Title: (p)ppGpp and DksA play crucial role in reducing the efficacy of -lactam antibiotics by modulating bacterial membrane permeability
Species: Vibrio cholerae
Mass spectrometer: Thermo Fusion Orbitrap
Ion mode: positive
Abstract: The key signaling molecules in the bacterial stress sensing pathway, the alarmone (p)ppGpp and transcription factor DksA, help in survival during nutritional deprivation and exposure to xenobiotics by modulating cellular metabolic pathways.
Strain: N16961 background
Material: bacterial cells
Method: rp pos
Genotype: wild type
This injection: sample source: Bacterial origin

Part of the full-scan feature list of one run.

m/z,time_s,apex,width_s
197.1157,8,5.3e3,21
165.0910,10,3.8e4,14
219.2108,10,4.4e3,11
116.9473,10,4.2e3,18
428.3818,11,6.1e3,21
375.1017,11,5.0e3,12
173.0288,15,6.7e3,14
278.2327,15,6.6e3,21
175.9606,15,6.2e3,11
95.0493,15,5.2e3,12
199.0953,15,4.3e3,16
313.2739,17,3.9e3,16
241.1799,19,6.1e3,19
235.1904,19,4.9e3,16
129.0546,20,1.2e4,28
165.0908,22,4.2e4,16
201.1121,22,6.9e3,12
221.9821,22,6.5e3,19
197.1173,22,4.3e3,9
175.9767,24,5.8e3,25
145.0859,26,5.6e3,16
164.1362,26,5.4e3,11
163.0390,27,6.3e3,14
136.1203,27,5.0e3,12
143.0816,29,6.9e3,14
164.9800,29,6.3e3,11
392.2879,31,5.9e3,9
177.0071,33,4.0e4,5
176.9706,33,3.8e4,5
166.9864,33,3.4e4,5
143.9969,33,2.5e4,7
441.2975,36,4.9e4,9
184.0580,36,3.5e4,9
157.0835,36,3.3e4,9
237.1829,36,2.6e4,11
193.1202,36,2.3e4,11
195.0995,36,2.2e4,12
173.0800,36,1.3e4,23
225.1827,38,3.7e4,16
253.0084,42,5.3e4,5
183.1015,42,1.7e4,186
131.0339,43,3.2e4,7
203.0855,43,2.4e4,16
277.2486,43,2.1e4,9
203.0810,43,1.3e4,14
239.2370,43,1.1e4,14
104.0707,45,1.6e4,9
139.1482,45,1.3e4,422
108.0809,45,1.2e4,305
207.0975,47,4.3e4,9
405.0096,47,2.3e4,21
113.0234,47,2.2e4,11
191.1025,47,2.1e4,16
138.0544,47,1.7e4,21
129.0659,47,1.4e4,12
187.0002,47,1.4e4,19
117.0547,47,1.3e4,19
128.0707,47,1.2e4,506
93.0548,47,1.2e4,11
262.1034,49,5.2e4,5
765.2062,49,4.9e4,7
145.0496,49,3.9e4,11
88.0394,49,3.7e4,9
106.0500,49,3.5e4,9
276.1190,49,3.4e4,7
127.0390,49,3.0e4,12
429.0895,49,2.7e4,14
163.0603,49,2.2e4,12
85.0285,49,2.0e4,18
119.0856,49,2.0e4,28
173.0921,49,1.7e4,7
192.0866,49,1.6e4,7
179.1431,49,1.1e4,450
206.0661,49,1.1e4,12
684.2558,50,5.2e4,7
346.0411,50,3.8e4,7
176.0917,50,2.9e4,11
97.0285,50,2.5e4,9
158.0812,50,2.2e4,18
129.1023,50,1.7e4,11
115.0389,50,1.2e4,11
188.0918,50,1.1e4,12
421.3223,50,1.0e4,33
130.9650,52,3.4e4,11
313.1007,52,1.1e4,14
74.0683,56,6.6e3,11
306.9972,57,2.3e4,7
341.0034,57,2.1e4,58
204.9924,57,1.9e4,9
322.9928,57,1.9e4,72
293.0084,57,1.9e4,7
237.0793,57,1.8e4,44
203.0037,57,1.5e4,9
224.9247,57,1.1e4,7
147.0139,57,9.7e3,74
111.0554,57,6.7e3,23
170.0424,59,4.5e4,11
234.9536,59,4.3e4,9
233.9458,59,3.5e4,9
234.0972,59,3.2e4,41
378.1142,59,9.0e3,7
213.1485,59,7.7e3,28
273.1673,59,7.2e3,9
86.1046,59,5.6e3,9
129.0546,61,1.1e4,64
450.0187,61,9.2e3,14
181.0711,61,8.3e3,19
273.2061,61,7.3e3,136
292.1221,63,4.3e4,9
292.1027,63,3.7e4,11
219.0976,63,3.6e4,11
178.9460,63,2.7e4,9
672.1063,63,2.6e4,9
179.0171,63,2.5e4,7
162.9737,63,2.4e4,9
239.0663,63,1.6e4,7
907.1426,63,7.0e3,9
250.2014,63,6.3e3,28
345.0645,64,4.2e4,19
157.0244,64,3.8e4,11
689.1217,64,2.3e4,21
102.9991,64,1.9e4,7
80.0207,64,1.6e4,9
115.0390,64,1.4e4,19
189.0733,64,1.2e4,11
194.9902,64,1.1e4,7
148.9758,66,5.4e4,26
269.1108,66,1.1e4,9
594.1924,66,1.0e4,7
153.0546,66,8.7e3,150
195.9665,66,7.6e3,16
187.1693,66,7.2e3,23
259.1905,66,6.8e3,19
174.0386,68,5.1e4,9
484.1168,68,4.3e4,9
308.0643,68,2.6e4,11
249.0186,68,2.0e4,14
190.0126,68,2.0e4,7
330.9974,68,1.4e4,9
190.9927,68,1.2e4,12
213.2213,68,1.0e4,200
169.0108,70,2.7e4,12
499.1200,70,1.6e4,7
246.9536,70,1.5e4,11
202.9863,70,1.5e4,11
349.0546,70,1.4e4,23
173.9610,70,1.3e4,16
232.9743,70,1.2e4,7
248.9918,70,9.9e3,9
205.9875,70,8.4e3,21
161.1172,70,7.1e3,16
240.1078,72,4.9e4,7
446.9873,72,2.6e4,14
146.0925,72,2.4e4,7
187.0601,72,2.4e4,7
189.0870,72,2.3e4,9
230.9813,72,2.0e4,11
717.1153,72,1.9e4,11
211.0689,72,1.9e4,7
175.1077,72,1.6e4,7
532.0390,72,1.4e4,9
156.1464,72,1.1e4,383
468.0295,72,8.4e3,9
373.1055,73,5.3e4,30
261.0371,73,5.1e4,7
205.0707,73,3.6e4,7
74.0238,73,2.4e4,7
437.9666,73,1.8e4,21
320.1452,73,1.7e4,9
418.0340,73,1.5e4,19
192.1594,73,1.5e4,11
499.9668,73,6.8e3,16
217.0819,75,3.1e4,11
441.1109,75,2.6e4,16
221.0591,75,1.9e4,16
70.0653,75,9.6e3,35
282.2792,75,7.3e3,37
139.1392,75,6.3e3,25
172.9770,77,4.4e4,18
249.1082,77,3.5e4,18
124.0524,77,3.3e4,9
125.9863,77,2.6e4,16
193.0287,77,1.9e4,12
158.0029,77,1.5e4,11
278.2326,77,1.1e4,12
115.0386,77,1.0e4,11
96.0445,77,9.0e3,11
143.9968,77,9.0e3,9
237.1847,77,7.1e3,39
276.1079,77,6.9e3,14
139.9633,77,6.6e3,19
392.0344,77,6.5e3,11
115.0867,77,6.2e3,14
320.3160,79,2.8e4,18
176.0554,79,2.2e4,11
182.9852,79,1.7e4,14
306.3003,79,1.6e4,19
231.0976,79,1.6e4,14
184.9856,79,1.5e4,18
332.2795,79,1.3e4,12
